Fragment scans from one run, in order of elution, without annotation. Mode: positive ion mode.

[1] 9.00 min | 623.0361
very strong [over 70%]: [540.0010 623.0418]
strong [30 to 70%]: [226.9520 413.9751 475.9987 477.9864 558.0256]
medium [10 to 30%]: [216.9234 289.9485 311.2888 331.9537 393.9481 393.9744 455.9923]

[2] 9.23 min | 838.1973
very strong [over 70%]: [226.9521 838.1974]
medium [10 to 30%]: [158.9659 228.9537 299.0452 356.0693 362.9271 430.9095 776.5925]
weak [up to 10%]: [216.9264 240.0843 300.0587 357.0632 699.5088]

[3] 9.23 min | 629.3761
very strong [over 70%]: [629.3718]
weak [up to 10%]: [111.1038 158.9643 193.0694 200.9517 208.9503 216.9146 218.9134 222.8736 226.9442 227.9493 229.0505 563.3015 627.5546]

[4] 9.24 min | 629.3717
very strong [over 70%]: [629.3743]
weak [up to 10%]: [135.0034 158.9389 158.9671 184.8902 200.9549 218.9174 224.9595 224.9905 226.9499 319.1699 626.5969 627.4519 627.5380]

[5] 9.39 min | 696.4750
very strong [over 70%]: [560.4965]
strong [30 to 70%]: [561.5063]
medium [10 to 30%]: [200.9586 226.9547 562.5018]
weak [up to 10%]: [158.9618 238.9376 252.8809 255.9330 560.2821 561.3760 561.4218 562.4051 563.4644]

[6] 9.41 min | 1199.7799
very strong [over 70%]: [1199.7736]
weak [up to 10%]: [355.0457 676.3157 787.3536 1197.5734 1197.7615 1197.8521]

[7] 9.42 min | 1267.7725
very strong [over 70%]: [1199.7759]
strong [30 to 70%]: [1200.7922 1201.7787]
medium [10 to 30%]: [1199.6385 1201.7120]
weak [up to 10%]: [1198.7542 1199.4856 1199.5518 1200.4164 1200.5930 1202.7302 1202.8326 1221.7230 1267.7758]

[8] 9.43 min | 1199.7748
very strong [over 70%]: [1199.7798]
weak [up to 10%]: [219.1476 729.3008 1197.8317]

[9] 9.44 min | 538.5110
very strong [over 70%]: [264.2648]
medium [10 to 30%]: [265.2726 282.2763]
weak [up to 10%]: [135.1176 200.9543 252.2726 256.2556 264.1760 266.2575 266.2810 283.2651 284.2849 520.5054 536.6211]

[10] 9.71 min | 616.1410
very strong [over 70%]: [616.1400]
weak [up to 10%]: [167.0601 168.0581 239.0985 240.0945 241.0834 285.0113 300.0598 301.0582 302.0624 356.0723 357.0558 358.0569 421.9807]

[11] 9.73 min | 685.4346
very strong [over 70%]: [685.4341]
weak [up to 10%]: [685.2334 685.5976]

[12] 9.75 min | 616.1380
very strong [over 70%]: [158.9636]
strong [30 to 70%]: [167.0505 206.8909 226.9526 227.0228 240.0830 241.0894 285.0221 305.0266 356.0701 358.0723 359.0687 548.9878 613.5354]

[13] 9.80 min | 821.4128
very strong [over 70%]: [685.4335]
strong [30 to 70%]: [686.4399]
medium [10 to 30%]: [687.4471]
weak [up to 10%]: [158.9615 685.2337 685.3169 686.2418 686.3116 687.3778 688.4407 703.4507 726.4360 726.4714 727.4301]

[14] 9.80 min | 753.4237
very strong [over 70%]: [685.4363]
strong [30 to 70%]: [686.4362]
medium [10 to 30%]: [685.3420 687.4510]
weak [up to 10%]: [226.9512 495.2549 551.3294 552.3197 607.3630 608.3967 663.4619 685.1875 686.2346 686.2827]

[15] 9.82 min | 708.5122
very strong [over 70%]: [495.2679 551.3285]
strong [30 to 70%]: [607.3904 663.4507]
medium [10 to 30%]: [200.9487 439.2100 496.2200 496.2671 497.2825 552.3158 608.3835 664.4609]
weak [up to 10%]: [440.2054 609.3954]

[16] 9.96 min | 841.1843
very strong [over 70%]: [226.9516 839.1807]
strong [30 to 70%]: [362.9211]
medium [10 to 30%]: [158.9639 294.9386 336.9170 430.9009 498.8948 839.0716]
weak [up to 10%]: [200.9536 227.9573 294.9171 434.8611 838.1946]

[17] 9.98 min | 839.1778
very strong [over 70%]: [839.1769]
strong [30 to 70%]: [226.9518]
weak [up to 10%]: [158.9682 223.0666 225.0192 294.9337 299.0583 355.0565 357.0695 359.0247 362.9318 430.9061 430.9266 498.9133]

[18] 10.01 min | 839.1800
very strong [over 70%]: [226.9509 839.1827]
medium [10 to 30%]: [362.9203]
weak [up to 10%]: [158.9238 158.9667 160.0249 200.9542 216.9265 223.0715 270.9739 294.9368 355.0644 357.0328 430.9174]

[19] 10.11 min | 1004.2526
very strong [over 70%]: [1004.2511]
medium [10 to 30%]: [226.9506 357.0725 362.9211]
weak [up to 10%]: [158.9628 200.9514 256.9718 270.9842 294.9507 355.0667 360.0409 430.8754 430.9102 566.8941]

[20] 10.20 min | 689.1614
very strong [over 70%]: [689.1588]
medium [10 to 30%]: [359.0252 361.0253 686.4426]
weak [up to 10%]: [167.0584 225.0435 227.0415 239.0958 241.0931 357.0649 360.0263 362.0303 431.0854 685.4325]

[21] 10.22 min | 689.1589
very strong [over 70%]: [689.1595]
medium [10 to 30%]: [225.0441 359.0312 361.0242 685.4283 686.4364]
weak [up to 10%]: [167.0562 239.0948 301.0577 355.0686 357.0670 360.0274 431.0925 687.4379]

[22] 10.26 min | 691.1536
very strong [over 70%]: [689.1587]
strong [30 to 70%]: [226.9489 691.1556]
medium [10 to 30%]: [158.9610 216.9170]
weak [up to 10%]: [149.0133 200.9405 200.9549 219.0062 239.1006 302.0602 361.0267 688.4130 689.5997]

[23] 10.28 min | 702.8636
very strong [over 70%]: [226.9515]
strong [30 to 70%]: [158.9658]
medium [10 to 30%]: [362.9265]
weak [up to 10%]: [168.9849 192.9184 244.9597 294.9423 295.1028 296.0096 430.9108 699.6421 699.7430 700.6567]

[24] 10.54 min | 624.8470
very strong [over 70%]: [622.0255]
strong [30 to 70%]: [216.9206 226.9529]
medium [10 to 30%]: [158.9651 218.9138 539.9712 540.0298 623.0273]
weak [up to 10%]: [163.0006 289.9348 415.9718 475.9925 538.0089 558.0405]

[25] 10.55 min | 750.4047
very strong [over 70%]: [709.3774]
strong [30 to 70%]: [710.3806 711.3711]
medium [10 to 30%]: [226.9500 710.3311 711.3208 712.3820]
weak [up to 10%]: [204.0571 216.9162 270.9834 709.1826 710.2838 711.2576 750.4136]

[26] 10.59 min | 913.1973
very strong [over 70%]: [913.1937]
medium [10 to 30%]: [200.9576 226.9501 336.9269]
weak [up to 10%]: [200.8697 202.9494 228.9545 300.0338 355.0677 356.0681 362.9370 430.9066 445.1152]

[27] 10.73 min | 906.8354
very strong [over 70%]: [226.9522]
strong [30 to 70%]: [430.9148]
medium [10 to 30%]: [158.9608 226.9087 362.9213]
weak [up to 10%]: [167.0568 200.9656 227.9583 294.9497 362.8833 498.9062 836.6747 837.6038 837.6623]

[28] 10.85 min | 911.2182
very strong [over 70%]: [911.2184]
medium [10 to 30%]: [226.9512 239.0922 355.0659 359.0288 360.0288]
weak [up to 10%]: [167.0573 225.0459 240.1021 241.0916 299.0591 300.0604 301.0592 361.0255]

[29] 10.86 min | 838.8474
very strong [over 70%]: [226.9509]
medium [10 to 30%]: [294.9380 362.9214 430.8993]
weak [up to 10%]: [158.9692 176.0749 227.9396 228.1187 232.9096 362.8702 363.9199 498.8314 653.5487 836.6588]

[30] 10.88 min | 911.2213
very strong [over 70%]: [911.2190]
weak [up to 10%]: [167.0567 225.0424 226.9505 239.0964 240.0949 299.0596 355.0648 356.0644 357.0699 359.0285 360.0255 429.0780 430.0887]

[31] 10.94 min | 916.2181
very strong [over 70%]: [913.2147 914.2151]
strong [30 to 70%]: [912.2222]
medium [10 to 30%]: [916.2165]
weak [up to 10%]: [226.9515 850.6901 851.6660 851.7114 852.6868 911.2109 912.0024 912.9055 912.9684 914.0114]

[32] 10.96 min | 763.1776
very strong [over 70%]: [763.1727]
medium [10 to 30%]: [167.0539 226.9480]
weak [up to 10%]: [169.0517 216.9216 239.0802 299.0559 300.0581 301.0495 355.0812 356.0715 359.0298 360.0250 361.0190]

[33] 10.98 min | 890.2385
very strong [over 70%]: [239.0945]
strong [30 to 70%]: [167.0578 225.0437 226.9483 299.0617 355.0701 359.0255]
medium [10 to 30%]: [158.9646 285.0062 356.0670 357.0536 360.0254 361.0198 429.0851]

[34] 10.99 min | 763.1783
very strong [over 70%]: [763.1790]
medium [10 to 30%]: [226.9538]
weak [up to 10%]: [135.0057 167.0579 239.0948 241.0995 299.0577 300.0628 302.0515 359.0320 360.0288 361.0278 430.0756 431.0865]

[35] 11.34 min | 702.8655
very strong [over 70%]: [226.9514]
strong [30 to 70%]: [158.9635]
medium [10 to 30%]: [362.9252]
weak [up to 10%]: [96.0950 142.0824 162.1918 227.9534 228.9551 294.9449 317.2144 430.9144 431.9211 493.4875 699.6490]

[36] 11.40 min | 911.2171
very strong [over 70%]: [911.2195]
medium [10 to 30%]: [167.0570 225.0471 226.9478 239.0902 299.0611 300.0639 355.0634 356.0709 359.0274 361.0300 362.9175 429.0779 431.0706]

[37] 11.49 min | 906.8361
very strong [over 70%]: [226.9497]
strong [30 to 70%]: [239.0929 355.0670 359.0279 362.9245 429.0833]
medium [10 to 30%]: [158.9641 167.0540 225.0472 299.0563 301.0580 356.0246 430.9071 498.8971]

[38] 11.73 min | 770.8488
very strong [over 70%]: [226.9502]
medium [10 to 30%]: [158.9657 294.9392 362.9214]
weak [up to 10%]: [129.9845 200.9536 227.9615 295.0285 298.0234 430.9226 431.0262 432.9620 768.6746 768.7228]

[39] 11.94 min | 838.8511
very strong [over 70%]: [226.9519]
strong [30 to 70%]: [362.9279 430.9118 837.1995]
medium [10 to 30%]: [158.9669 294.9402 357.0743 363.9239 498.9085]
weak [up to 10%]: [239.0951 430.8636 566.8643 566.8953 837.0524]

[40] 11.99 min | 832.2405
very strong [over 70%]: [355.0686]
strong [30 to 70%]: [167.0573 239.0950 299.0602 359.0273]
medium [10 to 30%]: [158.9659 225.0439 240.0935 285.0042 300.0558 356.0721 357.0619 373.0742 415.0277]

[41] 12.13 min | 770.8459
very strong [over 70%]: [226.9504]
medium [10 to 30%]: [158.9641 362.9203]
weak [up to 10%]: [127.0594 203.1802 226.8839 227.9425 227.9648 243.9429 294.8823 294.9408 336.9071 430.9094 498.8926]

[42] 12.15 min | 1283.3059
very strong [over 70%]: [1283.3143]
strong [30 to 70%]: [226.9465 1281.3093]
medium [10 to 30%]: [430.9099]
weak [up to 10%]: [227.9629 243.9516 270.9907 294.9435 302.0361 352.9017 359.0194 583.8740 804.8558 1281.1542]

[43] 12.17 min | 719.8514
very strong [over 70%]: [226.9492]
strong [30 to 70%]: [158.9647 243.9415]
medium [10 to 30%]: [107.9687 430.9117 577.5237]
weak [up to 10%]: [174.9555 184.0717 184.8802 200.9562 243.8902 310.9215 388.8453 577.4960]

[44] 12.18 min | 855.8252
very strong [over 70%]: [226.9503]
medium [10 to 30%]: [158.9688 243.9409 311.9283]
weak [up to 10%]: [200.9533 207.9973 216.8974 294.8613 294.9342 362.9170 378.9062 379.9080 430.9292 447.9005]

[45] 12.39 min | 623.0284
very strong [over 70%]: [540.0042 623.0291]
strong [30 to 70%]: [477.9823 558.0185]
medium [10 to 30%]: [331.9543 393.9659 413.9804 415.9719 455.9793 475.9909 540.9995]
weak [up to 10%]: [274.9326 291.9247 395.9576]

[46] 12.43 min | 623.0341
very strong [over 70%]: [540.0084 623.0275]
strong [30 to 70%]: [477.9866 558.0242]
medium [10 to 30%]: [331.9362 331.9527 393.9709 413.9706 415.9681 455.9819 475.9892]
weak [up to 10%]: [289.9408 351.9557 457.9756]

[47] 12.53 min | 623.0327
very strong [over 70%]: [540.0059 623.0347]
strong [30 to 70%]: [477.9876 558.0155]
medium [10 to 30%]: [331.9536 393.9681 413.9721 415.9768 455.9860 475.9944 541.0087]
weak [up to 10%]: [289.9457 457.9823 478.9851]

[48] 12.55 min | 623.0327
very strong [over 70%]: [540.0068 623.0327]
strong [30 to 70%]: [477.9919]
medium [10 to 30%]: [331.9507 351.9601 393.9671 413.9769 415.9696 455.9871 475.9945 541.0036 558.0179]
weak [up to 10%]: [289.9404 457.9862]

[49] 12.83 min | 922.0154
very strong [over 70%]: [301.1429]
strong [30 to 70%]: [922.0193]
medium [10 to 30%]: [302.1529 644.0145]
weak [up to 10%]: [162.0588 302.0852 491.8790 621.9883 645.0280]

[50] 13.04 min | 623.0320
very strong [over 70%]: [540.0051 623.0331]
strong [30 to 70%]: [477.9892 558.0184]
medium [10 to 30%]: [331.9536 393.9704 413.9750 415.9677 455.9860 475.9918 541.0079]
weak [up to 10%]: [269.9359 289.9424 351.9591]

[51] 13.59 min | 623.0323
very strong [over 70%]: [540.0056 623.0328]
strong [30 to 70%]: [477.9897 558.0140]
medium [10 to 30%]: [331.9528 351.9590 393.9692 413.9750 415.9720 455.9859 475.9912 541.0048]
weak [up to 10%]: [287.9460 289.9428]

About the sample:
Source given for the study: animalia
Mass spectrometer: maXis
Preparation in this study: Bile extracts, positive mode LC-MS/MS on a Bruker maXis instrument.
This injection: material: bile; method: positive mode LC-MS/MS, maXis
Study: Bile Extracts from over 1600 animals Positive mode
